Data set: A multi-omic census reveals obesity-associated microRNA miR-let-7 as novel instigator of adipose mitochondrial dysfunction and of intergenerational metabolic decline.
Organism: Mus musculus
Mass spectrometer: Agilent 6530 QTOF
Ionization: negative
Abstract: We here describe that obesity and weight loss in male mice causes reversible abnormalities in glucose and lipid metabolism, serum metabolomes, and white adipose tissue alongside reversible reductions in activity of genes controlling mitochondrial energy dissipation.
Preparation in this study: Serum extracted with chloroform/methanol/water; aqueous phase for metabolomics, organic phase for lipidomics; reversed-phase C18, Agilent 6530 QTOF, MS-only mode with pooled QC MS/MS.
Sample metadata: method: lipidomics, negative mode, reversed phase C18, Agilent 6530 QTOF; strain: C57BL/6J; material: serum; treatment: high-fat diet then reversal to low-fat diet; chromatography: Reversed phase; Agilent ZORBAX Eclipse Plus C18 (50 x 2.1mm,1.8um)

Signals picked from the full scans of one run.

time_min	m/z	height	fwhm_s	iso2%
4.82	339.201	2.1e3	6	-
4.82	101.935	2.0e3	10	-
4.82	447.036	2.0e3	7	-
4.82	197.964	2.0e3	11	-
4.82	210.042	2.0e3	7	-
4.82	377.098	2.0e3	6	-
4.82	224.052	1.9e3	3	-
4.82	382.136	1.9e3	6	-
4.82	321.212	1.6e3	8	-
4.82	361.134	1.6e3	8	-
4.82	403.125	1.4e3	5	-
4.82	221.005	1.4e3	17	-
4.82	349.131	1.3e3	4	-
4.82	529.458	1.2e3	18	-
4.82	236.974	1.1e3	7	-
4.82	500.383	1.1e3	4	-
4.82	165.041	1.1e3	7	-
4.83	276.994	3.1e3	8	-
4.83	430.158	2.9e3	11	-
4.83	209.006	2.3e3	19	-
4.83	627.019	2.0e3	8	-
4.83	202.072	2.0e3	10	-
4.83	310.178	1.9e3	6	-
4.83	361.132	1.8e3	4	-
4.83	186.112	1.3e3	7	-
4.83	745.551	1.2e3	10	-
4.83	185.048	1.2e3	8	-
4.83	844.562	1.1e3	4	-
4.84	347.150	2.4e3	6	-
4.84	113.990	2.1e3	12	-
4.84	365.265	1.8e3	10	-
4.84	621.002	1.8e3	9	-
4.84	425.258	1.5e3	8	-
4.84	321.010	1.4e3	3	-
4.84	267.231	1.3e3	12	-
4.84	1440.856	1.2e3	5	-
4.84	464.138	1.1e3	6	-
4.84	1133.572	1.1e3	3	-
4.85	712.497	3.4e3	3	-
4.85	795.537	2.2e3	5	-
4.85	363.324	2.2e3	6	-
4.85	269.090	2.1e3	14	-
4.85	134.048	1.5e3	8	-
4.85	415.301	1.2e3	4	-
4.86	558.459	2.0e3	23	-
4.86	851.563	1.2e3	11	-
4.86	672.523	1.9e3	6	-
4.86	821.538	1.9e3	5	-
4.86	212.098	1.8e3	7	-
4.86	220.083	1.8e3	10	-
4.86	794.534	1.4e3	3	-
4.86	292.031	1.3e3	7	-
4.86	1003.572	1.2e3	6	-
4.86	768.530	1.2e3	7	-
4.88	475.213	1.9e3	25	-
4.88	321.005	1.3e3	13	-
4.88	983.014	1.2e3	65	-
4.89	425.363	3.5e3	25	-
4.89	499.173	2.4e3	13	-
4.89	352.214	2.2e3	25	-
4.89	1002.566	1.7e3	10	-
4.89	844.553	1.3e3	6	-
4.89	794.544	1.2e3	5	-
4.89	792.859	1.1e3	5	-
4.90	761.535	2.8e3	3	-
4.90	850.563	2.1e3	12	-
4.90	575.432	1.6e3	10	-
4.90	1036.568	1.4e3	8	-
4.90	255.012	1.2e3	6	-
4.91	954.566	2.9e3	8	31
4.91	225.009	2.5e3	9	-
4.91	212.101	1.3e3	8	-
4.91	203.033	1.2e3	5	-
4.91	138.021	1.1e3	18	-
4.91	826.562	3.0e3	9	-
4.91	948.557	1.3e3	2	-
4.91	221.007	1.2e3	4	-
4.92	762.564	1.5e3	8	-
4.92	351.327	1.2e3	5	-
4.93	224.027	3.1e3	20	-
4.93	1030.561	1.3e3	6	-
4.93	767.533	1.2e3	14	-
4.93	998.563	1.1e3	10	-
4.94	820.570	1.2e3	5	-
4.95	1004.580	2.2e3	10	42
4.95	197.051	2.0e3	32	-
4.95	1086.583	1.2e3	8	-
4.95	936.577	1.1e3	8	-
4.95	744.562	2.8e3	7	-
4.95	780.560	2.3e3	7	-
4.95	701.565	1.7e3	7	-
4.96	735.538	2.4e3	9	-
4.96	924.583	1.9e3	9	-
4.96	309.183	1.5e3	5	-
4.96	915.596	1.3e3	4	-
4.96	641.514	1.2e3	8	-
4.97	994.579	2.8e3	6	33
4.97	285.183	1.6e3	17	-
4.98	895.571	1.9e3	8	-
4.98	1076.578	1.3e3	5	-
4.99	971.579	2.5e3	8	-
4.99	155.005	2.1e3	6	-
4.99	415.303	1.4e3	3	-
4.99	219.006	1.2e3	6	-
5.00	1028.580	3.2e3	7	33
5.00	248.960	2.6e3	6	-
5.00	101.002	1.9e3	8	-
5.00	1022.566	1.4e3	7	-
5.00	174.005	1.3e3	3	-
5.01	217.122	2.0e3	3	-
5.01	1052.580	1.9e3	8	-
5.01	702.547	1.7e3	8	-
5.01	778.558	1.2e3	6	-
5.02	1110.582	1.5e3	7	-
5.02	579.411	1.4e3	12	-
5.03	340.127	2.1e3	12	-
5.03	538.483	1.5e3	11	-
5.03	288.014	1.4e3	4	-
5.04	570.509	2.6e3	7	-
5.04	269.247	2.1e3	25	-
5.04	269.092	1.9e3	5	-
5.04	439.379	1.8e3	21	-
5.04	150.999	1.7e3	5	-
5.04	353.208	1.6e3	9	-
5.04	319.232	1.5e3	19	-
5.04	174.003	1.3e3	6	-
5.04	219.010	1.2e3	6	-
5.05	225.008	2.4e3	8	-
5.05	309.179	1.9e3	4	-
5.05	121.034	1.5e3	13	-
5.05	579.420	1.1e3	7	-
5.05	853.575	1.2e3	3	-
5.06	225.004	2.8e3	4	-
5.06	1062.585	2.2e3	4	-
5.06	852.573	2.2e3	13	-
5.06	761.585	1.7e3	9	-
5.06	203.029	1.6e3	17	-
5.07	221.007	1.4e3	4	-
5.07	121.032	1.4e3	10	-
5.07	726.937	1.4e3	4	-
5.07	401.139	1.3e3	11	-
5.07	1138.569	1.3e3	4	-
5.07	160.063	1.2e3	14	-
5.07	874.558	1.2e3	6	-
5.08	736.496	2.6e3	7	-
5.08	1056.568	2.1e3	5	-
5.08	568.493	1.6e3	7	-
5.08	210.040	1.2e3	11	-
5.09	410.314	1.3e3	22	-
5.10	297.084	2.0e3	9	-
5.10	793.543	1.9e3	3	-
5.10	718.484	1.3e3	7	-
5.10	202.034	1.1e3	13	-
5.10	155.004	3.4e3	7	-
5.10	688.492	2.3e3	7	-
5.10	1656.135	2.0e3	5	57
5.10	212.098	1.5e3	15	-
5.10	128.036	1.4e3	21	-
5.10	737.499	1.3e3	6	-
5.10	311.173	1.1e3	10	-
5.11	335.221	1.7e3	61	-
5.11	219.006	1.2e3	8	-
5.11	712.495	1.2e3	4	-
5.11	104.036	1.1e3	52	-
5.13	292.035	1.9e3	4	-
5.13	1647.990	1.2e3	19	-
5.13	287.995	1.1e3	2	-
5.14	1480.888	1.7e3	8	48
5.14	832.572	1.4e3	5	-
5.15	830.577	1.4e3	4	-
5.15	176.058	1.6e3	19	-
5.16	135.031	2.2e3	20	-
5.16	744.544	2.0e3	7	-
5.17	292.024	2.1e3	2	-
5.17	292.060	1.6e3	2	-
5.17	365.267	1.5e3	53	-
5.17	728.559	1.3e3	13	35
5.17	873.587	1.1e3	3	-
5.18	850.563	3.5e3	8	-
5.18	143.995	1.3e3	4	-
5.18	1022.566	1.2e3	11	-
5.19	778.542	2.1e3	10	-
5.19	236.973	1.7e3	17	-
5.20	1670.134	1.9e3	5	77
5.20	845.567	1.3e3	5	-
5.21	217.121	2.1e3	10	-
5.21	239.093	1.4e3	3	-
5.21	750.510	1.1e3	5	-
5.24	421.330	2.0e3	10	-
5.24	998.566	2.4e3	8	-
5.24	292.032	2.0e3	7	-
5.25	135.032	1.5e3	4	-
5.25	561.481	1.3e3	13	-
5.27	1004.581	2.4e3	7	-
5.27	1028.585	1.2e3	11	-
5.28	113.073	1.5e3	6	-
5.28	269.244	1.5e3	4	-
5.28	353.211	1.4e3	14	-
5.28	579.403	1.3e3	5	-
5.28	725.556	1.1e3	4	-
5.29	221.012	1.3e3	7	-
5.29	212.096	1.1e3	5	-
5.30	594.510	2.5e3	7	-
5.30	872.593	2.1e3	16	-
5.30	974.588	1.2e3	10	-
5.31	447.345	2.4e3	6	-
5.31	795.579	1.5e3	6	-
5.32	186.040	1.5e3	33	-
5.32	288.027	1.2e3	9	-
5.34	926.599	3.1e3	6	-
5.34	875.573	1.9e3	10	-
5.34	309.179	1.6e3	9	-
5.34	248.962	1.6e3	10	-
5.34	718.533	1.1e3	9	-
5.34	920.569	2.1e3	9	-
5.35	269.248	1.7e3	15	-
5.35	1674.164	1.4e3	6	63
5.35	776.545	1.2e3	7	-
5.36	577.447	2.4e3	8	-
5.36	742.562	1.8e3	6	-
5.36	305.219	1.8e3	4	-
5.36	1024.580	1.4e3	9	-
5.36	563.434	1.3e3	7	-
5.37	1030.597	2.3e3	8	-
5.37	615.540	2.0e3	8	-
5.38	657.545	3.4e3	6	-
5.38	1546.080	1.4e3	6	49
5.39	1650.161	1.9e3	9	72
5.39	850.561	1.1e3	5	-
5.39	219.006	1.1e3	2	-
5.39	554.514	3.4e3	6	-
5.39	896.575	2.6e3	19	-
5.39	708.498	1.5e3	10	-
5.39	101.005	1.4e3	6	-
5.39	873.601	1.3e3	12	-
5.40	720.497	1.9e3	7	-
5.40	658.545	1.6e3	7	-
5.40	287.994	1.6e3	9	-
5.41	655.422	3.2e3	6	20
5.41	1000.579	2.0e3	13	40
5.41	409.312	1.7e3	8	-
5.41	902.514	1.5e3	3	-
5.41	225.009	1.4e3	12	-
5.42	1626.163	1.8e3	21	-
5.42	269.091	1.7e3	18	-
5.42	212.098	1.6e3	16	-
5.42	203.029	1.4e3	5	-
5.42	1008.580	1.2e3	2	-
5.42	195.083	1.2e3	6	-
5.43	582.510	3.5e3	6	23
5.43	463.012	2.6e3	13	-
5.43	1088.601	1.2e3	7	-
5.43	113.990	1.1e3	49	-
5.44	253.033	1.2e3	15	-
5.44	912.596	1.4e3	10	-
5.44	269.243	1.4e3	4	-
5.44	291.009	1.2e3	13	-
5.46	815.626	1.8e3	8	-
5.46	887.579	1.1e3	10	-
5.46	129.056	1.1e3	13	-
5.47	734.512	2.5e3	8	-
5.47	1602.165	1.9e3	7	53
5.48	770.518	3.2e3	6	-
5.48	800.581	1.6e3	8	-
5.49	288.013	1.3e3	4	-
5.50	285.181	1.4e3	10	-
5.51	449.151	1.4e3	20	-
5.51	128.035	1.2e3	17	-
5.52	673.486	1.1e3	5	-
5.53	796.550	1.7e3	11	-
5.53	977.585	2.1e3	12	-
5.53	236.972	1.6e3	6	-
5.53	203.031	1.6e3	14	-
5.53	219.011	1.2e3	4	-
5.54	802.593	2.4e3	10	-
5.54	1661.172	1.7e3	9	-
5.55	1524.097	1.3e3	6	55
5.56	1628.174	1.5e3	9	-
5.56	156.029	1.3e3	16	-
5.56	771.538	1.2e3	3	-
5.58	976.581	3.5e3	13	-
5.58	795.556	2.0e3	13	-
5.58	1660.168	1.9e3	9	-
5.58	269.097	1.6e3	6	-
5.58	770.533	1.1e3	3	-
5.59	841.609	3.4e3	5	-
5.59	903.604	1.8e3	12	-
5.59	186.039	1.6e3	8	-
5.59	288.017	1.5e3	4	-
5.60	195.085	1.3e3	18	-
5.61	1058.585	1.9e3	14	25
5.61	916.596	1.6e3	16	-
5.61	297.086	1.2e3	28	-
5.62	453.395	2.1e3	14	-
5.62	353.208	1.3e3	22	-
5.63	155.002	2.7e3	40	-
5.63	283.032	2.5e3	39	-
5.63	908.599	1.5e3	7	-
5.63	101.004	1.7e3	6	-
5.63	575.432	1.4e3	7	-
5.63	340.128	1.2e3	19	-
5.63	1140.588	1.2e3	8	-
5.63	435.347	1.2e3	8	-
5.64	856.603	2.8e3	17	-
5.64	1064.601	2.1e3	7	-
5.64	644.529	2.0e3	6	-
5.64	285.181	1.8e3	7	-
5.64	121.032	1.6e3	14	-
5.64	209.005	1.2e3	10	-
5.66	269.246	1.7e3	21	-
5.66	223.138	1.7e3	12	-
5.66	563.466	1.4e3	7	-
5.66	871.597	1.4e3	4	-
5.66	276.996	1.2e3	8	-
5.67	352.215	2.3e3	37	-
5.67	857.608	1.6e3	14	-
5.67	341.115	1.5e3	8	-
5.67	422.132	1.4e3	8	-
5.67	545.015	1.3e3	8	-
5.67	880.606	1.3e3	13	-
5.68	217.122	2.0e3	9	-
5.68	225.007	1.9e3	11	-
5.68	269.094	1.8e3	12	-
5.68	880.596	1.7e3	6	-
5.68	335.035	1.3e3	6	-
5.68	475.212	1.3e3	41	-
5.68	401.139	1.2e3	7	-
5.68	1482.903	2.3e3	6	47
5.68	291.009	2.2e3	9	-
5.68	340.126	1.3e3	9	-
5.68	253.143	1.1e3	9	-
5.69	277.185	2.3e3	28	-
5.69	800.598	1.1e3	9	-
5.70	143.993	3.1e3	11	-
5.70	469.030	2.4e3	7	-
5.70	253.034	1.7e3	9	-
5.71	780.519	2.2e3	7	50
5.71	992.525	1.7e3	5	-
5.71	341.111	1.5e3	2	-
5.71	776.563	1.4e3	10	-
5.72	910.526	2.7e3	6	-
5.72	798.531	1.9e3	7	-
5.72	294.181	1.7e3	44	-
5.72	874.602	1.4e3	5	-
5.72	647.456	1.2e3	6	-
5.72	254.221	1.1e3	20	-
5.73	1090.617	2.0e3	7	-
5.73	387.220	1.1e3	6	-
5.73	876.611	3.0e3	10	-
5.73	572.480	1.7e3	5	-
5.73	788.608	1.6e3	4	-
5.73	219.009	1.3e3	6	-
5.73	1166.602	1.1e3	7	-
5.74	778.594	2.6e3	6	-
5.74	221.010	1.2e3	3	-
5.74	934.613	1.1e3	5	-
5.75	752.522	2.4e3	3	-
5.75	650.499	1.5e3	5	-
5.76	1084.600	1.8e3	8	-
5.77	582.510	1.5e3	6	-
5.77	155.028	1.2e3	14	-
5.77	1135.708	1.1e3	6	-
5.78	806.533	2.1e3	10	-
5.78	821.572	2.0e3	5	41
5.78	241.216	1.5e3	8	-
5.79	831.558	3.4e3	8	-
5.79	904.627	2.9e3	8	-
5.79	822.565	1.7e3	3	-
5.80	287.993	1.4e3	9	-
5.80	849.605	1.2e3	4	-
5.81	653.469	2.6e3	8	-
5.81	292.025	1.8e3	5	-
5.81	156.029	1.5e3	17	-
5.81	221.008	1.2e3	6	-
5.82	236.973	1.4e3	8	-
5.82	309.182	1.1e3	3	-
5.82	135.031	1.8e3	10	-
5.82	584.516	1.1e3	11	-
5.83	292.059	1.3e3	5	-
5.84	644.529	3.5e3	6	22
5.84	812.624	2.7e3	11	-
5.84	292.034	1.9e3	15	-
5.84	929.622	1.8e3	17	-
5.85	753.601	1.7e3	7	-
5.85	946.578	1.5e3	8	-
5.85	893.939	1.3e3	6	-
5.87	896.618	1.2e3	8	-
5.87	975.613	3.5e3	11	-
5.87	752.598	3.2e3	14	-
5.87	212.100	1.6e3	35	-
5.87	813.625	1.4e3	12	-
5.88	878.603	1.5e3	9	-
5.88	862.629	1.2e3	8	-
5.89	269.096	1.6e3	7	-
5.89	814.633	1.2e3	15	-
5.90	802.608	1.5e3	10	-
5.91	856.592	1.5e3	10	-
5.92	1026.596	2.6e3	11	-
5.92	155.005	2.4e3	7	-
5.93	511.351	1.8e3	84	-
